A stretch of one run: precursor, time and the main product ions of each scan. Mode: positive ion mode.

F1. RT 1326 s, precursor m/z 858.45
Intense [25-100%] | 311.8929 430.2231 579.0980 580.1281 729.8139 739.7865 760.4269 799.8894 828.4235 840.1888
Moderate [5-25%] | 611.2454 620.0837 770.5775 790.0570

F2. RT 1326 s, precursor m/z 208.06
Intense [25-100%] | 166.0277 180.0263 190.0446 208.0603
Moderate [5-25%] | 137.9600 148.0847 149.1583 152.0529 164.0653 167.0956 191.0545
Faint [0-5%] | 133.9972 135.0905 135.9221

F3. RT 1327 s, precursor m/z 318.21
Intense [25-100%] | 272.1538
Moderate [5-25%] | 149.0269 150.1419 175.0557 176.1012 190.0622 254.2352 271.2086 300.1244
Faint [0-5%] | 162.1317

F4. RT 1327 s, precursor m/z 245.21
Intense [25-100%] | 199.0728 227.0503
Moderate [5-25%] | 173.0530 181.1788 185.0040 201.1174 203.0582 204.0573 217.0719 228.0805
Faint [0-5%] | 189.1511

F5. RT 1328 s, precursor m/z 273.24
Intense [25-100%] | 231.0887 255.0504
Moderate [5-25%] | 185.0738 195.0935 209.0881 213.2633 214.1063 217.1321 227.2055 230.1249 237.1526 245.0763 255.9286
Faint [0-5%] | 215.2281

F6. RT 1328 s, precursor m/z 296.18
Intense [25-100%] | 277.1210 278.1176 279.1333
Moderate [5-25%] | 236.1075 243.1960 250.1753 254.3033 268.1172
Faint [0-5%] | 211.1601 225.9951 231.1799 250.9472 253.1222 281.2404

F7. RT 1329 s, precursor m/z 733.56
Intense [25-100%] | 671.8954 714.9750 715.6010
Moderate [5-25%] | 291.0886 395.3188 448.1389 450.4796 463.0969 473.2167 481.3179 537.4109 597.4681 688.9540 697.1525

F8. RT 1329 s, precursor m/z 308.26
Intense [25-100%] | 130.0582 179.1180
Moderate [5-25%] | 290.2161 291.1042

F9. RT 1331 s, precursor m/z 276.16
Intense [25-100%] | 202.1179 220.0887
Moderate [5-25%] | 146.0166 160.0231 188.0204 258.0474 261.0883

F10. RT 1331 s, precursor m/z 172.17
Intense [25-100%] | 116.0236 130.0820
Moderate [5-25%] | 89.0923 90.0227 130.8482 153.9458

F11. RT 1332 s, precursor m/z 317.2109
Intense [25-100%] | 175.0174 271.1863
Moderate [5-25%] | 149.0324 161.0300 189.1198 253.1761 299.2284
Faint [0-5%] | 201.0960 243.0569

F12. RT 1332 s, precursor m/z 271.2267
Intense [25-100%] | 235.1489 253.0477
Moderate [5-25%] | 183.1384 197.1462 217.0924 243.0561
Faint [0-5%] | 225.1673

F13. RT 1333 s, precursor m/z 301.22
Intense [25-100%] | 255.1652 265.1627 283.0919
Moderate [5-25%] | 173.0235 189.0345 199.1892 201.1426 217.1098 219.1507 237.0750 239.0807 241.0750 245.0369 259.0810

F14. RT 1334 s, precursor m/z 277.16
Intense [25-100%] | 145.9755 202.1524 203.1106 220.0593 221.0376 235.0853 259.0805
Moderate [5-25%] | 147.0117 160.0338 161.0210 188.0741 189.0191 261.1341 262.0650

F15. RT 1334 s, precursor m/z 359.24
Intense [25-100%] | 341.1949
Moderate [5-25%] | 175.0906 298.0699 299.2032 300.1238 301.1232 313.0893 315.2236 316.1616 323.1899 327.0512 331.2322 340.4035 342.2748

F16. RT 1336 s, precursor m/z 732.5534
Intense [25-100%] | 688.0242 714.1151 715.1895 732.5573
Moderate [5-25%] | 371.3980 455.3014 544.0443 572.4680 652.1710 670.4635 683.2430 700.9725 702.1039 717.1417

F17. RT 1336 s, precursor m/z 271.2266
Intense [25-100%] | 89.9380 236.1662 254.0878

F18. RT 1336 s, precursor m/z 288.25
Intense [25-100%] | 253.0916 270.1400 271.0195
Faint [0-5%] | 235.2204 241.9972 243.2705

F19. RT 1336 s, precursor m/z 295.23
Intense [25-100%] | 149.0894 277.1642
Moderate [5-25%] | 166.9975 201.0288 241.1151 249.1158 259.0916
Faint [0-5%] | 235.1891 251.1469

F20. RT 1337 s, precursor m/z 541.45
Intense [25-100%] | 235.2699 253.1360 271.0720 413.2833 505.2447 523.0922
Moderate [5-25%] | 378.6555 395.3183 396.0776 414.1190 497.4566 498.4489 523.8107 524.4291

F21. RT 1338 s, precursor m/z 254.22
Intense [25-100%] | 236.1492
Moderate [5-25%] | 170.1522 194.0502 212.1428 218.0581 222.0719 237.2295
Faint [0-5%] | 87.8650 208.2497

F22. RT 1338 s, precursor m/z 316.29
Intense [25-100%] | 271.1016 298.1086 298.9839
Moderate [5-25%] | 188.0668 190.1370 254.0508 256.2404 269.9523 272.1330 274.9850 280.2208 281.1607 284.1281 288.0288

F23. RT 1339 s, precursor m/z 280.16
Intense [25-100%] | 148.9407 149.9163 166.9136 167.9361 262.0723
Moderate [5-25%] | 238.1337 252.2409 263.1525
Faint [0-5%] | 220.1340 224.0504 248.2902

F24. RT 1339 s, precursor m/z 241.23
Intense [25-100%] | 223.0178
Moderate [5-25%] | 129.0349 185.1816 195.1727 197.1529 199.0799 200.0250 205.2251 209.0359 213.1245
Faint [0-5%] | 223.9999 226.1017

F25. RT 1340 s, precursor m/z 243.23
Intense [25-100%] | 225.1078
Moderate [5-25%] | 183.1183 197.0913 198.2125 200.1001 201.1535 207.0479 225.9863
Faint [0-5%] | 171.1882 199.1106 222.2579

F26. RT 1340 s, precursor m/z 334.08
Intense [25-100%] | 315.2543 316.2204
Moderate [5-25%] | 191.0771 260.0414 269.2511 272.1234 274.3000 286.9972 288.2949 296.0858 302.1485 304.2938 306.1968 317.1299

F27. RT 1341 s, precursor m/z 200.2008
Intense [25-100%] | 87.9519 88.9578 101.9536 102.9744 117.0265
Moderate [5-25%] | 73.9206 85.9593 115.9324 130.1016 130.9740 145.1062 159.1178 173.1622 183.1439

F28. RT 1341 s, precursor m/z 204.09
Intense [25-100%] | 125.9598 167.9360 186.0075
Moderate [5-25%] | 138.0245 176.1215

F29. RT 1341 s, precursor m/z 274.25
Intense [25-100%] | 256.1046
Moderate [5-25%] | 190.1484 198.8807 201.1592 214.2297 215.1083 228.2553 230.1456 231.2005 232.0741 242.1752 245.9222 247.1110 257.1259

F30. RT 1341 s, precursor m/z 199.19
Intense [25-100%] | 171.1185 181.0566
Moderate [5-25%] | 82.9055 84.0434 93.9411 94.9654 98.0194 111.0176 112.1168 139.0900 139.9825 153.0720 157.0386 182.0538

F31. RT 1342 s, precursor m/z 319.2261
Intense [25-100%] | 273.0759 301.1667
Moderate [5-25%] | 217.0645 245.1379 283.3263 291.1228
Faint [0-5%] | 136.9764 241.1596 260.3232 261.0883

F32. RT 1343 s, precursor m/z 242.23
Intense [25-100%] | 224.0820
Moderate [5-25%] | 153.0591 183.0679 187.0511 196.1894 200.1305 200.9804 206.0575 212.2123 214.2005 215.0809 225.0880
Faint [0-5%] | 130.0909 199.0441

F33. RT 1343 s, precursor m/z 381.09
Intense [25-100%] | 363.0361
Moderate [5-25%] | 185.0316 217.2724 237.1321 253.8724 308.9576 335.1063 336.3062 345.3030 348.9316 353.0313 362.2992
Faint [0-5%] | 281.0703 321.1302

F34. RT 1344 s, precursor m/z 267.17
Intense [25-100%] | 210.9095 249.0754
Moderate [5-25%] | 181.0697 189.0761 197.1370 205.0891 207.0941 221.2356 231.2121 235.1533 239.1252 249.7213 250.2462
Faint [0-5%] | 224.8002

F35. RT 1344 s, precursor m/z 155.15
Intense [25-100%] | 72.9912 136.9420
Moderate [5-25%] | 94.9213 109.0869 112.9881 113.8934 127.1064

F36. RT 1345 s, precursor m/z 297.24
Intense [25-100%] | 279.1176
Moderate [5-25%] | 211.2171 215.0036 221.2515 237.2223 251.2493 256.1184 261.2479 269.1677 280.1160
Faint [0-5%] | 149.1077 241.1029 265.1523

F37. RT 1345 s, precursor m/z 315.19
Intense [25-100%] | 297.0871
Moderate [5-25%] | 187.1447 201.1216 217.0555 241.0814 251.1711 253.0416 259.1096 269.2015 270.9048 273.2320 279.0456 282.8948 298.1384

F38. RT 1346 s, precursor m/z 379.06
Intense [25-100%] | 235.1457 252.0126 361.1723
Moderate [5-25%] | 223.2228 250.9959 343.2552 360.1783 362.0961
Faint [0-5%] | 205.1798 320.3728 321.3394

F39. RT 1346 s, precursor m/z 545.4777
Intense [25-100%] | 255.2051 501.2553 509.2900 527.3047 528.1068
Moderate [5-25%] | 272.1485 386.2202 393.2760 482.3807 485.2491 489.5050 508.2238 510.3315 520.5590

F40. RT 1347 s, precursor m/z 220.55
Intense [25-100%] | 192.1367 202.1078 203.0424
Moderate [5-25%] | 135.1132 136.1058 161.0553 164.1794 165.0300 176.1358 177.1510 178.0905 178.9284 193.1321 204.1891

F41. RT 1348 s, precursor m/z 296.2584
Intense [25-100%] | 278.1281 279.0673
Moderate [5-25%] | 129.8413 149.1375 150.0398 223.1495 236.2855 239.2378 250.1651 254.1416 255.2546 261.1553 268.1864
Faint [0-5%] | 189.1857

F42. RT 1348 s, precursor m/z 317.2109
Intense [25-100%] | 272.2086 300.1292
Moderate [5-25%] | 176.1367 212.1341 215.0968 216.1162 234.0192 244.2163 254.1183 256.1021 262.2435 271.2524 290.1917
Faint [0-5%] | 282.2809

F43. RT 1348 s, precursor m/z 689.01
Intense [25-100%] | 644.1093 670.0744 671.1412
Moderate [5-25%] | 397.1461 451.4502 471.0584 518.3234 540.2870 550.4363 560.4610 627.7319 633.0047 643.1129 653.1619

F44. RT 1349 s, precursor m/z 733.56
Intense [25-100%] | 297.3670 325.1534 528.0388 560.2863 573.1136 650.9548 690.0387 715.2085 716.2588
Moderate [5-25%] | 363.1796 383.4474 515.4576 688.9496 695.0751

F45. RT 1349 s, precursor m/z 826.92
Intense [25-100%] | 330.3264 335.2858 422.4836 462.3920 504.3636 613.3149 631.7197 762.1356 764.6188 782.0961 783.4869 797.9994 800.3223 809.1818

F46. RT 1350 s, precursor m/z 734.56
Intense [25-100%] | 401.9176 699.1808 716.1300 716.8072
Moderate [5-25%] | 235.2897 417.2538 421.0489 554.1138 558.2056 565.2393 584.5107 636.1584 675.0904 690.1187

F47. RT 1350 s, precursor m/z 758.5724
Intense [25-100%] | 335.2120 371.1124 660.4945 740.1033 741.1115
Moderate [5-25%] | 269.2659 295.0397 515.8942 614.0568 696.3293 710.0140 717.1471 730.7581 733.9890

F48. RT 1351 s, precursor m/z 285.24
Intense [25-100%] | 267.1772
Moderate [5-25%] | 225.1335 230.9525 239.1691 241.1579 243.0027 249.1312 253.1196 257.3236 258.1563
Faint [0-5%] | 183.1331 227.2826 240.2571

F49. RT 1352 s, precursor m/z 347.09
Intense [25-100%] | 329.1629
Moderate [5-25%] | 174.1117 177.2179 214.1312 219.1585 220.1742 303.2854 311.0560 328.2122
Faint [0-5%] | 191.1127 301.1810 302.1856 319.2275 330.0193

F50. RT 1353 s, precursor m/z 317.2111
Intense [25-100%] | 271.2150 299.0790
Moderate [5-25%] | 149.1018 175.0312 211.1335 215.1101 243.2724 253.2012 261.3118 281.0859
Faint [0-5%] | 189.0849 300.0672

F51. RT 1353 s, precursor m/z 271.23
Intense [25-100%] | 235.2395 253.0980
Moderate [5-25%] | 211.0887 217.1946 225.0466 226.2249 229.2058 239.1761 243.2287 254.1659
Faint [0-5%] | 197.1355 209.1432 215.0424 228.0855

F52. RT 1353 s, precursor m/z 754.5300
Intense [25-100%] | 695.3822
Moderate [5-25%] | 371.3142 445.0508 467.1309 510.5938 576.4692 586.3618 592.2233 606.9313 698.2206 709.3240 726.1276 736.1277 737.0157

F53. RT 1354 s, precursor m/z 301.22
Intense [25-100%] | 283.1377
Moderate [5-25%] | 217.0322 219.0489 227.0315 241.1332 243.1796 255.0786 259.1926 265.1333 269.0661 273.2437 284.1501 286.1870
Faint [0-5%] | 201.0125

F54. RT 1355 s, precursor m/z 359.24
Intense [25-100%] | 341.1586
Moderate [5-25%] | 230.9925 285.2188 299.3674 301.0751 303.0845 312.8893 314.1737 315.2658 317.2171 322.0430 331.1890 332.2106 342.1729

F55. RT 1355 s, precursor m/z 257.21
Intense [25-100%] | 239.1192
Moderate [5-25%] | 198.2018 201.1170 211.1714 215.1491 221.0956 229.0710 238.0511 240.1360
Faint [0-5%] | 159.1980 197.0793 212.9830 214.1306

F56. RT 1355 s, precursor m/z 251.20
Intense [25-100%] | 191.0356 205.0806 215.0880 233.0704
Moderate [5-25%] | 94.9843 109.0495 123.0667 149.1035 162.9601 179.2077 195.0431 208.9624 223.0477 234.0711

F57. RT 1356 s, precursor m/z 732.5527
Intense [25-100%] | 476.3953 500.0682 569.1428 662.1788 714.0341 714.7883
Moderate [5-25%] | 291.2214 358.3534 389.1492 573.2612 653.3197 671.3505 685.7209 687.3355

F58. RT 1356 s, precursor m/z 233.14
Intense [25-100%] | 176.9661 190.9693 214.9828
Moderate [5-25%] | 163.1150 186.0310 204.1378 204.9982 215.9875
Faint [0-5%] | 187.0504 218.0629

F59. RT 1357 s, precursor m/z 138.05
Intense [25-100%] | 95.9524 96.8541 110.1006
Moderate [5-25%] | 68.9897 80.9217 81.9466 83.9427 94.9978 111.1323 119.8580
Faint [0-5%] | 93.0883

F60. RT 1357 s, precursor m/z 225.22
Intense [25-100%] | 207.0734
Moderate [5-25%] | 83.1034 95.0264 97.0396 109.1066 111.1260 123.0603 137.1528 151.1252 165.0165 169.0248 179.1207 183.0926 197.0455

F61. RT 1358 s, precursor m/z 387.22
Intense [25-100%] | 331.1370
Moderate [5-25%] | 257.1233 285.2427 341.2105 351.1465 359.2017 369.1580

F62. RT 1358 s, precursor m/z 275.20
Intense [25-100%] | 229.1539 239.1189 257.1100
Moderate [5-25%] | 159.0302 171.1179 173.1969 183.1233 189.0891 207.1018 215.2291 219.0722 232.0537 233.0932 247.1909

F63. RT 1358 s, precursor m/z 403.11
Intense [25-100%] | 275.1945 384.1547 385.1495
Moderate [5-25%] | 257.0076 276.1574 297.1025 329.1518 340.9556 343.0946 345.3580 357.1807 359.2272 367.1606 386.0573

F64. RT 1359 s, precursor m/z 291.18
Intense [25-100%] | 205.1075 249.1604 273.1232
Moderate [5-25%] | 163.1093 177.1219 189.1383 203.0271 217.1028 218.9855 230.9938 235.1282 240.1653 245.0933 274.0410

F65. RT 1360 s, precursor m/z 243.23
Intense [25-100%] | 183.0210 225.0724
Moderate [5-25%] | 187.2056 201.1042 207.1429 211.1069 215.0595 226.0071
Faint [0-5%] | 197.1659

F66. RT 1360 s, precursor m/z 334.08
Intense [25-100%] | 315.2994 316.1571
Moderate [5-25%] | 245.1154 260.1565 269.8783 272.0241 274.2108 278.1770 288.1461 289.2107 290.2801 298.1704 306.2278 307.2327

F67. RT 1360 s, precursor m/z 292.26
Intense [25-100%] | 219.1347 274.1060
Moderate [5-25%] | 190.1712 204.0910 219.9326 233.2753 245.9614 250.2352 256.0309 275.0439
Faint [0-5%] | 205.0935 249.1649

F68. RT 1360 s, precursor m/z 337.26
Intense [25-100%] | 319.0769
Moderate [5-25%] | 291.2091 301.0938 309.1490 320.1810
Faint [0-5%] | 265.2468 302.1906

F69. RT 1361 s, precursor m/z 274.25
Intense [25-100%] | 256.0887
Moderate [5-25%] | 160.1475 196.0349 212.1295 216.2544 218.1006 228.0857 229.2730 231.1127 232.0582 238.2820 242.1098 246.1198 257.0675

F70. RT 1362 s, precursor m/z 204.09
Intense [25-100%] | 125.9202 167.9583 185.9671
Moderate [5-25%] | 137.9447 163.0689 176.1242 189.0801

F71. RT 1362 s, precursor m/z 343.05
Intense [25-100%] | 215.0563 315.1546 325.1641
Moderate [5-25%] | 187.2000 216.0688 279.1464 283.0206 286.9517 297.0525 298.1504 301.1452 307.2954 323.9309 326.0797

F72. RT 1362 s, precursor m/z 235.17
Intense [25-100%] | 179.0090 217.1632
Moderate [5-25%] | 109.0372 110.8676 125.0487 161.1808 163.2001 175.0966 189.1257 191.0552 193.0985 206.1387 207.1841 218.1135

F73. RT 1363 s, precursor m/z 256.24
Intense [25-100%] | 220.1396 238.1145
Moderate [5-25%] | 158.1990 172.0383 186.0651 200.0371 237.1886

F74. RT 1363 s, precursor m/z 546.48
Intense [25-100%] | 255.1967 418.1247 489.2346 503.4709 527.7468 528.3010 529.1000
Moderate [5-25%] | 419.3240 434.2740 459.4128 467.4508 500.2543 511.1691 518.1904

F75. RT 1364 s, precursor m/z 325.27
Intense [25-100%] | 196.9724 269.1750 307.1112
Moderate [5-25%] | 151.1833 163.1905 181.0875 215.0226 267.1463 268.1475 271.3191 279.1299 289.2976 297.2285 308.2588

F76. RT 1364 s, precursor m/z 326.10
Intense [25-100%] | 163.1731 181.1220 198.0828 268.1191 269.0937 308.2318 309.1985
Moderate [5-25%] | 107.0449 120.9227 197.1333 215.1389 233.1864 270.1069 307.2225

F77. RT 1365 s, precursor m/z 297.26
Intense [25-100%] | 279.1765
Moderate [5-25%] | 228.1499 251.1825 255.0257 256.2446 269.2316 280.1566
Faint [0-5%] | 233.2635 253.9451

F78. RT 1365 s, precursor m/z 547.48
Intense [25-100%] | 256.0210 529.1809
Moderate [5-25%] | 257.2903 375.3929 419.2664 433.3055 459.1444 487.4396 501.4764 504.3041 511.1631 514.9095 529.8873 530.3963

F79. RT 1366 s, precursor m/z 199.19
Intense [25-100%] | 163.1929 181.0921
Moderate [5-25%] | 79.9551 83.0352 92.9012 97.0536 110.0760 115.0749 120.9718 129.0286 138.9087 143.1257 157.1681 171.2201

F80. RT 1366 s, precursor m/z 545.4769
Intense [25-100%] | 255.0679
Moderate [5-25%] | 219.1537 237.1885 272.7454 527.0923 528.0099

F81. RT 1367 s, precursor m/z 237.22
Intense [25-100%] | 219.2276
Moderate [5-25%] | 95.0281 108.9503 120.9390 123.0533 135.0502 149.1324 177.0843 195.0806
Faint [0-5%] | 80.9356 137.1838

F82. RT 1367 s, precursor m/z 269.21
Intense [25-100%] | 251.0273
Moderate [5-25%] | 225.1223 227.1457 233.1705 240.9937
Faint [0-5%] | 177.0813 223.2807 252.1528 254.1581

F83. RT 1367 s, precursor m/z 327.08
Intense [25-100%] | 214.9524 228.0958 229.0462 233.0516 291.2130 309.0794
Moderate [5-25%] | 153.1165 171.1211 199.0724 216.0896 234.1071 251.1194 281.1235 308.3280

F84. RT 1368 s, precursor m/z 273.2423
Intense [25-100%] | 255.1154
Moderate [5-25%] | 187.0705 199.0473 203.1820 211.1170 212.9129 214.1338 227.1619 230.1055 231.2255 232.1087 237.0434 244.9749 256.1545

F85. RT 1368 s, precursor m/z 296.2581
Intense [25-100%] | 255.1246 278.0574 279.1642
Moderate [5-25%] | 195.1152 225.2148 236.2189 240.0717 241.2195 250.2025 251.0680 254.2611 260.1322 268.2827 269.0440

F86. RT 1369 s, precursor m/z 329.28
Intense [25-100%] | 113.9622 130.1008 156.0368 199.9239 287.2061
Moderate [5-25%] | 157.9004 269.1142 311.0507
Faint [0-5%] | 293.1703

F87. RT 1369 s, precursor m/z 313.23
Intense [25-100%] | 267.0992 295.0899
Moderate [5-25%] | 237.2174 239.2913 241.1389 251.1486 268.1298 268.9922 271.2986 277.1620 281.0789 285.2112 296.1150 298.2638

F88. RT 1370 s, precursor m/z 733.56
Intense [25-100%] | 331.0591 477.4445 539.5167 557.3324 697.3121 714.9991
Moderate [5-25%] | 340.4037 421.1067 530.1512 603.3165 610.3989 636.3059 689.3257 697.9853

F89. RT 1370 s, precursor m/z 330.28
Intense [25-100%] | 113.9897 114.9319 129.9917 131.0397 155.9510 157.0609 201.1115 270.0721 287.1547 288.2415
Moderate [5-25%] | 157.9159 199.9548 312.0991 312.9770

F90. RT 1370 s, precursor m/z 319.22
Intense [25-100%] | 301.0710
Moderate [5-25%] | 255.2347 263.1717 273.1028 283.1488 291.1718 302.1844
Faint [0-5%] | 275.2757

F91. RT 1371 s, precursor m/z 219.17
Intense [25-100%] | 203.0920
Moderate [5-25%] | 135.0951 163.1258 177.0962 201.0327
Faint [0-5%] | 121.0808

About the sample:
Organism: Ircinia campana
Acquired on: 7T LTQ FT Ultra, Thermo Fisher Scientific
This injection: treatment: exhalent seawater; method: reverse phase LC, positive ESI, FT-ICR; material: seawater dissolved organic matter extract; setting: near-shore hard bottom reef
Study: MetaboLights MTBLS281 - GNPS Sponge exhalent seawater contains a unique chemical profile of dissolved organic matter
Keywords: Coral reef sea water
